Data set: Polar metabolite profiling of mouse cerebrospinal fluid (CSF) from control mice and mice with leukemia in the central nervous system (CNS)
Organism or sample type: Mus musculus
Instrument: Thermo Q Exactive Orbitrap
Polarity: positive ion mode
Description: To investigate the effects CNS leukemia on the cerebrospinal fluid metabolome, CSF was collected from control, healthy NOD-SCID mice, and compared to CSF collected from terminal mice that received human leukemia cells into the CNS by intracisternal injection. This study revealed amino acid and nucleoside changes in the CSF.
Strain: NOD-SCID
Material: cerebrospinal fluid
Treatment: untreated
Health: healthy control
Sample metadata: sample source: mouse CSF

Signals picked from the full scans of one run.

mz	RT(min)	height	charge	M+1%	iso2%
293.086	8.86	8.0e5	-	-	-
154.050	8.86	7.9e5	-	-	-
179.081	8.86	7.3e5	-	-	-
321.128	8.86	6.9e5	-	-	-
346.112	8.86	6.7e5	-	-	-
208.045	8.86	6.7e5	-	-	-
329.047	8.86	6.6e5	-	-	-
316.186	8.86	6.0e5	-	-	-
552.059	8.86	5.0e5	-	-	-
124.073	8.86	5.0e5	-	-	-
382.133	8.86	4.6e5	-	-	-
138.102	8.86	4.5e5	-	-	-
164.084	8.89	2.7e6	-	-	-
115.050	8.89	2.6e6	-	-	-
261.144	8.89	1.9e6	-	-	-
146.980	8.89	1.8e6	-	-	-
343.164	8.89	1.3e6	-	-	-
157.074	8.89	1.3e6	-	-	-
72.055	8.89	1.2e6	-	-	-
355.170	8.89	9.1e5	-	-	-
156.084	8.89	9.0e5	-	-	-
156.070	8.89	8.9e5	-	-	-
387.091	8.89	8.0e5	-	-	-
275.075	8.89	7.6e5	-	-	-
395.046	8.89	6.5e5	-	-	-
236.124	8.89	6.2e5	-	-	-
422.128	8.89	4.3e5	-	-	-
241.081	8.89	3.5e5	-	-	-
197.055	8.92	1.8e6	-	-	-
350.107	8.92	1.2e6	-	-	-
263.145	8.92	1.2e6	-	-	-
306.866	8.92	9.9e5	-	-	-
176.055	8.92	9.6e5	-	-	-
182.044	8.92	8.4e5	-	-	-
293.105	8.92	8.0e5	-	-	-
133.069	8.92	8.0e5	-	-	-
255.058	8.92	7.7e5	-	-	-
440.139	8.92	6.5e5	-	-	-
305.217	8.92	6.5e5	-	-	-
394.133	8.92	6.5e5	-	-	-
